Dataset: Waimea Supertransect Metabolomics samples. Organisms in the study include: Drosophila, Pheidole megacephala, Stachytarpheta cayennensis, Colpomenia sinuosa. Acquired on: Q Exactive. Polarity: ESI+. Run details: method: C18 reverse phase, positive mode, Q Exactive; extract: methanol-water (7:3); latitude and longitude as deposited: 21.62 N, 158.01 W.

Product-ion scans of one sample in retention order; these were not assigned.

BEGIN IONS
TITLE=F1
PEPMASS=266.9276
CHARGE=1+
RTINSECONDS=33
110.055 3
136.997 3
192.987 11
198.990 4
201.018 3
202.896 5
202.971 33
219.986 4
220.907 11
220.982 100
225.915 3
238.915 3
243.998 8
253.803 3
END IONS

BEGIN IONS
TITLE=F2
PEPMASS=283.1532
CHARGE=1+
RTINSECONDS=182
95.086 3
99.045 31
99.081 7
109.065 5
119.086 4
123.081 10
137.096 5
145.101 6
159.117 3
161.096 5
165.092 11
183.102 13
187.112 6
189.091 5
205.122 14
207.102 10
219.138 7
223.134 4
229.122 4
247.133 28
265.143 80
283.152 100
END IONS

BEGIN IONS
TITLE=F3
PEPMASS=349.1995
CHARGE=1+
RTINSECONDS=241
93.071 4
95.050 6
95.086 6
105.071 5
107.086 6
109.065 4
119.086 4
121.102 6
133.102 5
135.081 5
145.102 5
159.116 4
161.096 6
201.127 4
203.144 5
227.143 5
285.184 5
313.180 11
313.215 5
331.154 4
331.190 11
349.200 100
END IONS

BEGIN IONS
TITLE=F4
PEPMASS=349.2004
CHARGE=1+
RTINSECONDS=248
85.065 3
93.071 3
95.086 4
105.071 3
107.086 7
119.086 6
121.101 4
131.086 3
145.101 4
147.117 3
151.076 15
159.117 5
173.133 4
185.133 5
215.144 4
271.170 4
285.186 4
305.173 4
313.180 8
331.153 4
331.190 32
349.199 100
END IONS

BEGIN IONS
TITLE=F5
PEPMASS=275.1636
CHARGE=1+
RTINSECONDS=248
78.920 3
81.071 7
105.070 3
119.086 4
135.080 5
140.824 3
143.086 4
145.101 4
157.101 5
173.095 3
178.182 3
192.823 3
197.133 4
210.951 4
211.149 4
229.123 4
229.159 11
257.153 7
257.191 7
275.163 100
END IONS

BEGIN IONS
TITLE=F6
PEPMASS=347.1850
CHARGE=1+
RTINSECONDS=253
95.086 17
105.070 6
107.086 6
109.102 6
119.086 6
121.102 5
135.081 19
145.101 6
147.117 6
159.118 7
163.111 5
171.117 7
173.133 7
189.127 5
201.127 6
255.175 8
283.170 15
301.180 47
311.164 6
329.175 33
329.212 9
347.183 100
END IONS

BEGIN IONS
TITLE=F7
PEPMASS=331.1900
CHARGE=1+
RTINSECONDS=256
95.086 9
105.071 7
119.086 8
121.101 6
133.101 10
143.086 5
157.101 9
159.117 11
169.101 7
173.133 6
183.117 8
185.133 7
203.143 6
213.127 9
222.259 6
267.176 7
285.186 13
295.169 8
313.146 10
313.181 24
313.215 10
331.189 100
END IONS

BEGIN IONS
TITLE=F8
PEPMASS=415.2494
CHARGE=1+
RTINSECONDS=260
91.055 7
93.070 7
95.086 10
105.070 7
107.086 12
109.102 12
119.086 7
123.080 10
135.117 5
143.087 6
145.102 6
147.117 6
157.101 5
159.117 9
171.117 5
197.133 7
211.150 6
213.128 5
255.140 5
379.228 13
397.240 20
415.252 100
END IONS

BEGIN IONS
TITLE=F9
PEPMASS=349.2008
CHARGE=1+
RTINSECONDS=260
81.071 5
95.086 5
105.070 5
107.086 6
109.102 4
121.102 4
135.081 5
145.102 7
147.117 5
157.102 4
159.117 6
171.117 5
173.132 5
185.133 4
189.128 5
203.143 5
285.185 6
305.172 4
313.180 9
313.214 4
331.190 17
349.199 100
END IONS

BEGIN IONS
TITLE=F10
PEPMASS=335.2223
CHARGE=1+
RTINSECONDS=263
95.050 17
95.086 27
107.086 24
109.102 17
119.086 25
121.101 21
133.102 15
145.101 16
159.117 28
161.133 16
171.116 15
175.112 25
189.128 21
205.123 36
257.190 28
275.202 19
281.190 15
289.216 18
299.199 28
317.175 26
317.212 73
335.221 100
END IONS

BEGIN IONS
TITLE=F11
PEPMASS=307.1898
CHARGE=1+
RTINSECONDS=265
95.086 18
105.070 12
107.086 16
109.102 15
119.086 14
121.102 13
133.101 17
135.081 12
145.102 19
147.117 14
157.101 13
159.117 18
173.133 15
183.117 14
185.133 19
203.144 14
225.164 12
243.175 35
271.169 18
289.180 33
289.216 15
307.189 100
END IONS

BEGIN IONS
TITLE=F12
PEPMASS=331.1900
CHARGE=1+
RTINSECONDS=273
95.050 7
95.086 7
133.101 6
135.081 7
145.101 7
151.076 7
157.102 6
159.117 6
161.096 5
161.132 5
173.133 8
175.112 6
185.132 7
203.143 8
225.164 17
227.180 8
267.173 8
271.170 6
285.186 23
295.168 10
313.180 20
331.189 100
END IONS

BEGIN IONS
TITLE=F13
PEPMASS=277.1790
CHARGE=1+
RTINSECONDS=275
81.071 8
93.070 5
95.086 6
105.070 6
107.086 7
109.102 7
119.086 6
121.102 9
123.081 6
133.101 7
135.081 9
145.101 7
147.117 5
157.101 5
159.117 10
161.097 5
199.148 5
217.159 7
241.160 7
259.169 14
259.206 7
277.178 100
END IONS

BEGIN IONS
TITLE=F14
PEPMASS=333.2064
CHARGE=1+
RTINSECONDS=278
95.050 10
95.086 20
107.086 15
109.102 13
119.086 13
121.101 14
133.101 17
135.081 21
137.060 11
145.102 15
147.117 15
159.117 12
161.096 11
173.133 11
175.112 14
187.148 36
203.144 28
205.159 17
269.191 15
297.185 32
315.195 53
333.205 100
END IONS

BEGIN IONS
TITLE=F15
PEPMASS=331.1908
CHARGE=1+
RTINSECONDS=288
81.070 8
93.071 11
95.086 11
109.065 12
119.086 36
133.065 10
133.102 14
135.080 12
145.101 8
147.081 9
151.075 12
159.117 8
161.096 11
161.132 20
175.112 8
175.148 24
185.133 12
203.143 100
267.175 8
313.180 15
313.216 8
331.189 78
END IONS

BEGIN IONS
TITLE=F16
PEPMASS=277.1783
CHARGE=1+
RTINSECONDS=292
79.055 6
81.071 13
93.070 11
95.050 7
95.086 14
107.086 12
109.065 7
109.102 9
119.086 10
121.101 12
133.102 11
135.081 7
145.101 7
147.117 10
149.132 7
159.117 6
161.132 6
163.112 6
171.138 11
259.170 17
259.205 11
277.178 100
END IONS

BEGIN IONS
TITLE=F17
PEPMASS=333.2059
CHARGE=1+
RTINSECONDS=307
81.071 11
95.086 20
98.985 22
105.071 12
107.086 11
119.086 17
121.102 17
135.081 28
145.102 13
147.118 11
149.097 12
159.118 12
175.149 14
187.150 15
205.159 94
255.176 11
269.191 16
273.185 19
287.202 15
297.187 21
315.197 44
333.205 100
END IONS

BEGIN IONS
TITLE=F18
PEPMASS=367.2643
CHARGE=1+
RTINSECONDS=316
81.071 28
93.070 21
95.086 35
105.070 32
107.086 36
109.102 55
119.086 24
121.101 28
123.117 18
131.086 23
133.102 30
143.086 16
145.102 22
157.102 26
159.117 24
173.133 16
185.133 22
187.148 19
197.133 18
321.259 19
349.253 17
367.267 100
END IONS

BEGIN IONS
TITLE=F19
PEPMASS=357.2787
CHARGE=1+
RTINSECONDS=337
81.071 41
90.977 26
93.071 25
95.086 44
105.070 29
107.086 32
109.102 52
119.086 29
121.065 39
121.101 32
127.112 46
133.102 29
135.118 26
145.102 29
147.118 24
157.102 26
159.118 27
185.134 24
213.164 24
253.196 33
339.268 100
357.277 73
END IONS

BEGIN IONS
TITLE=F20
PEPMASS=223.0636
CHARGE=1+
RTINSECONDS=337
83.087 37
107.086 44
109.101 46
112.967 58
123.118 47
125.096 35
135.117 45
140.962 73
149.024 45
158.972 49
161.132 27
163.149 42
205.159 64
223.064 100
END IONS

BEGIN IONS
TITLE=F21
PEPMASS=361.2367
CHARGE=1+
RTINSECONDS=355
81.071 23
91.055 18
95.086 19
105.070 74
107.086 21
109.102 18
119.086 33
121.101 23
131.086 20
133.101 43
135.117 33
145.101 23
147.117 20
159.117 29
173.133 21
177.128 21
279.210 42
297.221 100
315.233 51
325.216 53
343.227 65
361.235 60
END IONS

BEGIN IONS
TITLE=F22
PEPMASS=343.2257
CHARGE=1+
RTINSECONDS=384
81.071 7
95.086 9
105.070 8
107.086 6
109.102 5
119.086 6
121.101 4
133.101 3
135.117 3
145.101 9
147.117 6
159.117 4
173.133 4
187.148 5
199.148 4
243.175 4
279.211 13
289.196 3
297.221 13
307.208 4
325.216 17
343.225 100
END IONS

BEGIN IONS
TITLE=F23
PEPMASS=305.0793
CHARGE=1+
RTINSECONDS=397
81.070 10
95.086 13
107.086 9
108.106 6
109.101 12
119.086 10
121.101 11
133.102 8
147.117 7
163.148 9
189.163 6
213.843 6
259.241 8
281.868 7
287.238 11
305.079 100
END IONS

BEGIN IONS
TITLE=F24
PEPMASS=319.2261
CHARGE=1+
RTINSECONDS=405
81.071 10
93.070 8
95.086 22
105.070 6
107.086 10
109.102 17
111.044 13
119.086 13
121.102 15
123.118 9
133.103 7
135.117 11
139.112 11
149.132 7
161.133 7
189.165 6
191.107 5
191.179 100
255.210 6
283.207 6
301.216 18
319.225 88
END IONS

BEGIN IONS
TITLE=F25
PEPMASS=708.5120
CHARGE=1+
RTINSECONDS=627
91.947 2
183.937 2
327.076 10
345.398 2
383.142 27
439.203 48
495.266 100
551.330 52
607.392 48
663.453 35
END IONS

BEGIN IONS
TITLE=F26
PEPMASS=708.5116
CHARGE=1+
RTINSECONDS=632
327.078 15
383.141 31
439.204 57
495.266 100
551.328 49
607.392 62
607.490 3
663.455 41
END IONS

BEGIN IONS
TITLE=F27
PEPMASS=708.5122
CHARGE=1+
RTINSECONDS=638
218.786 4
303.133 4
327.079 7
373.652 5
383.141 24
437.309 4
439.204 57
495.267 100
531.101 4
545.740 5
551.329 48
607.392 55
663.454 40
END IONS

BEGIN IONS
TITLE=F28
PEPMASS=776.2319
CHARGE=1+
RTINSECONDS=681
91.058 43
114.074 6
149.045 16
167.056 17
223.064 36
225.044 23
239.096 5
268.980 12
281.052 16
285.009 55
288.844 5
297.083 6
299.062 67
341.020 9
342.998 7
344.977 5
355.070 100
355.114 7
359.028 60
371.101 24
429.089 22
708.583 5
END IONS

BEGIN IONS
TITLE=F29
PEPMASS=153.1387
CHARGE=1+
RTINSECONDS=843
79.997 5
88.005 3
89.003 57
92.007 2
98.008 11
100.015 3
101.012 10
112.018 14
115.964 1
117.960 22
118.968 3
135.970 11
140.976 6
153.139 100
END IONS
